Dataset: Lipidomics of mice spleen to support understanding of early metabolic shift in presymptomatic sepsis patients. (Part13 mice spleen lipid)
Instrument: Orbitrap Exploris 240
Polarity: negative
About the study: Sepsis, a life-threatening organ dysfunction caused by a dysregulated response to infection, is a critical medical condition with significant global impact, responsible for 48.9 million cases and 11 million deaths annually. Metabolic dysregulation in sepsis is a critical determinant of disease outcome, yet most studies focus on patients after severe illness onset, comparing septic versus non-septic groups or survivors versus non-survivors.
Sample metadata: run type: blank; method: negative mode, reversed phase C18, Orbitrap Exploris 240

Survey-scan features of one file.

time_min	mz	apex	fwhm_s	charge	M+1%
21.02	396.891	6.1e4	11	-	-
21.02	659.823	5.9e4	9	-	-
21.03	316.948	1.9e6	7	-	-
21.03	248.960	1.9e6	9	1	6
21.03	452.922	1.3e6	7	1	7
21.03	362.940	1.2e6	7	1	22
21.03	588.897	1.2e6	7	1	10
21.03	520.910	1.2e6	7	1	10
21.03	226.966	9.6e5	10	1	12
21.03	656.885	8.1e5	6	1	10
21.03	724.872	5.7e5	6	1	22
21.03	430.928	5.0e5	6	1	15
21.03	604.871	4.6e5	7	-	-
21.03	792.859	4.2e5	5	1	16
21.03	740.845	3.9e5	5	-	-
21.03	634.890	3.8e5	7	1	25
21.03	536.884	3.4e5	7	-	-
21.03	498.915	3.2e5	8	1	19
21.03	860.847	3.1e5	5	-	-
21.03	468.896	3.0e5	6	-	-
21.03	808.834	2.8e5	6	-	-
21.03	876.821	2.4e5	5	1	25
21.03	343.994	2.2e5	14	-	-
21.03	944.808	1.8e5	5	-	-
21.03	938.790	1.6e5	5	1	35
21.03	756.820	1.5e5	5	-	-
21.03	824.809	1.4e5	5	1	80
21.03	1006.775	1.3e5	5	-	-
21.03	1126.776	1.3e5	5	-	-
21.03	332.922	1.3e5	7	-	-
21.03	892.796	1.2e5	5	1	74
21.03	961.792	1.2e5	5	-	-
21.03	798.808	1.2e5	8	-	-
21.03	795.799	1.2e5	4	-	-
21.03	1012.795	1.1e5	6	1	39
21.03	776.814	1.0e5	7	1	38
21.03	620.846	9.0e4	6	-	-
21.03	960.784	8.8e4	5	-	-
21.03	692.849	8.6e4	5	-	-
21.03	968.809	8.2e4	5	-	-
21.03	1048.763	8.1e4	3	-	-
21.03	347.003	7.8e4	7	-	-
21.03	1080.782	7.8e4	5	-	-
21.03	1148.771	7.7e4	3	-	-
21.03	986.791	7.6e4	6	-	-
21.03	1097.768	7.3e4	4	-	-
21.03	900.823	7.2e4	7	-	-
21.03	828.823	6.5e4	9	-	-
21.03	476.921	6.5e4	9	-	-
21.03	264.934	5.9e4	8	-	-
21.03	748.871	5.9e4	5	-	-
21.03	908.776	5.9e4	16	-	-
21.04	202.079	1.1e6	9	1	11
21.04	294.953	8.5e5	8	1	21
21.04	650.867	4.9e5	7	1	14
21.04	718.854	4.5e5	7	1	21
21.04	672.858	3.8e5	6	-	-
21.04	786.841	3.4e5	6	1	25
21.04	854.829	2.6e5	6	1	36
21.04	666.841	2.0e5	7	-	-
21.04	802.817	1.8e5	6	1	41
21.04	400.909	1.7e5	5	-	-
21.04	870.803	1.6e5	7	-	-
21.04	1058.792	1.5e5	5	-	-
21.04	990.804	1.4e5	6	1	57
21.04	848.812	1.3e5	7	-	-
21.04	696.860	1.2e5	9	1	31
21.04	203.074	1.2e5	7	-	-
21.04	996.822	1.2e5	5	-	-
21.04	832.835	1.1e5	7	-	-
21.04	394.891	1.1e5	12	-	-
21.04	912.789	9.5e4	7	-	-
21.04	980.777	8.7e4	4	-	-
21.04	1074.766	8.3e4	3	-	-
21.04	1002.769	8.2e4	7	-	-
21.04	984.784	8.1e4	8	-	-
21.04	932.774	8.1e4	6	-	-
21.04	1138.748	7.8e4	3	-	-
21.04	201.071	7.8e4	9	-	-
21.04	552.858	7.3e4	8	-	-
21.04	1022.752	7.0e4	5	-	-
21.04	954.764	6.8e4	7	1	55
21.04	680.883	6.5e4	5	-	-
21.04	766.849	6.1e4	6	-	-
21.04	710.825	5.8e4	3	-	-
21.04	736.829	5.8e4	3	-	-
21.05	582.880	5.8e5	7	1	13
21.05	446.905	4.5e5	9	-	-
21.05	734.828	2.2e5	6	-	-
21.05	530.867	1.2e5	9	-	-
21.05	688.833	1.2e5	7	-	-
21.05	458.879	1.0e5	7	-	-
21.05	764.847	9.3e4	9	-	-
21.05	624.803	7.5e4	10	-	-
21.05	572.853	7.4e4	13	-	-
21.05	610.827	6.2e4	7	-	-
21.05	544.908	6.0e4	7	-	-
21.05	1116.753	5.8e4	6	-	-
21.06	378.918	6.8e5	11	-	-
21.06	514.893	5.6e5	8	1	12
21.06	322.904	1.3e5	9	-	-
21.06	780.825	1.3e5	9	1	37
21.06	928.772	1.2e5	5	-	-
21.06	860.787	1.1e5	7	-	-
21.06	934.784	1.0e5	8	-	-
21.06	916.800	1.0e5	9	-	-
21.06	462.879	9.0e4	9	-	-
21.06	882.776	7.9e4	6	-	-
21.06	950.762	7.6e4	5	-	-
21.06	1064.743	6.8e4	6	-	-
21.06	814.785	6.3e4	6	-	-
21.06	1000.760	6.2e4	7	-	-
21.07	598.854	1.7e5	8	-	-
21.07	996.757	9.8e4	7	-	-
21.07	708.828	9.4e4	10	-	-
21.07	526.867	8.5e4	5	-	-
21.07	504.867	7.0e4	12	-	-
21.07	690.844	6.3e4	16	-	-
21.08	310.931	3.9e5	17	-	-
21.08	254.917	1.5e5	8	-	-
21.08	712.837	1.5e5	13	-	-
21.08	628.873	1.5e5	12	-	-
21.08	492.898	1.3e5	17	-	-
21.08	792.794	1.0e5	7	-	-
21.08	390.892	9.5e4	7	-	-
21.08	944.748	8.2e4	7	-	-
21.08	656.824	7.9e4	7	-	-
21.08	588.837	7.6e4	8	-	-
21.08	864.785	6.4e4	4	-	-
21.08	637.834	6.0e4	11	-	-
21.09	724.808	9.7e4	10	-	-
21.09	520.849	7.1e4	10	-	-
21.09	740.785	6.5e4	4	-	-
21.12	650.807	5.9e4	13	-	-
21.13	644.850	1.8e5	15	-	-
21.13	560.886	1.3e5	13	-	-
21.13	728.812	7.4e4	12	-	-
21.14	384.875	7.1e4	19	-	-
21.16	576.863	1.9e5	19	-	-
21.16	424.911	1.4e5	19	-	-
21.16	316.887	8.1e4	15	-	-
21.16	452.862	6.5e4	11	-	-
21.17	272.959	1.4e5	21	-	-
21.18	249.978	2.1e6	3	1	7
21.18	235.926	1.9e6	5	-	-
21.18	239.949	1.0e6	3	-	-
21.18	225.897	1.0e6	5	-	-
21.18	227.894	3.1e5	5	-	-
21.18	241.946	3.0e5	5	-	-
21.18	247.983	1.2e5	5	-	-
21.18	204.981	1.0e5	6	-	-
21.18	262.956	6.5e4	5	-	-
21.18	774.808	6.3e4	17	-	-
21.18	429.877	6.1e4	5	-	-
21.19	356.923	1.2e5	17	-	-
21.19	252.927	8.5e4	17	-	-
21.19	582.820	8.3e4	13	-	-
21.19	660.825	6.8e4	17	-	-
21.20	554.869	1.2e5	16	-	-
21.22	352.853	7.4e5	3	-	-
21.22	205.988	4.0e5	5	-	-
21.22	420.841	2.3e5	16	-	-
21.22	233.931	1.4e5	5	-	-
21.22	236.930	1.1e5	3	-	-
21.22	514.833	1.0e5	15	-	-
21.22	323.997	9.1e4	5	-	-
21.22	618.786	7.9e4	12	-	-
21.22	319.889	7.0e4	4	-	-
21.22	342.824	6.8e4	5	-	-
21.22	204.940	6.8e4	11	-	-
21.22	390.871	5.8e4	5	-	-
21.24	622.856	9.3e4	15	-	-
21.25	508.876	2.2e5	21	-	-
21.25	706.820	1.1e5	19	-	-
21.25	524.850	6.8e4	21	-	-
21.25	722.795	6.0e4	16	-	-
21.27	592.837	7.0e4	17	-	-
21.27	654.808	6.7e4	24	-	-
21.27	712.776	6.4e4	15	-	-
21.33	644.791	8.6e4	28	-	-
21.33	684.827	6.4e4	15	-	-
21.34	638.833	1.8e5	24	-	-
21.35	768.791	8.3e4	34	-	-
21.36	560.822	6.3e4	30	-	-
21.41	774.747	6.9e4	21	-	-
21.60	235.926	1.7e6	3	-	-
21.60	249.978	1.4e6	3	1	6
21.60	225.897	1.0e6	3	-	-
21.60	239.949	9.3e5	3	-	-
21.60	227.894	3.6e5	3	-	-
21.60	352.853	2.8e5	3	-	-
21.60	205.988	2.8e5	3	-	-
21.60	231.931	2.5e5	3	-	-
21.60	241.946	2.4e5	3	-	-
21.60	482.811	1.3e5	3	-	-
21.60	307.936	9.4e4	4	-	-
21.60	361.889	9.4e4	3	-	-
21.60	233.930	7.6e4	3	-	-
21.60	304.870	6.9e4	3	-	-
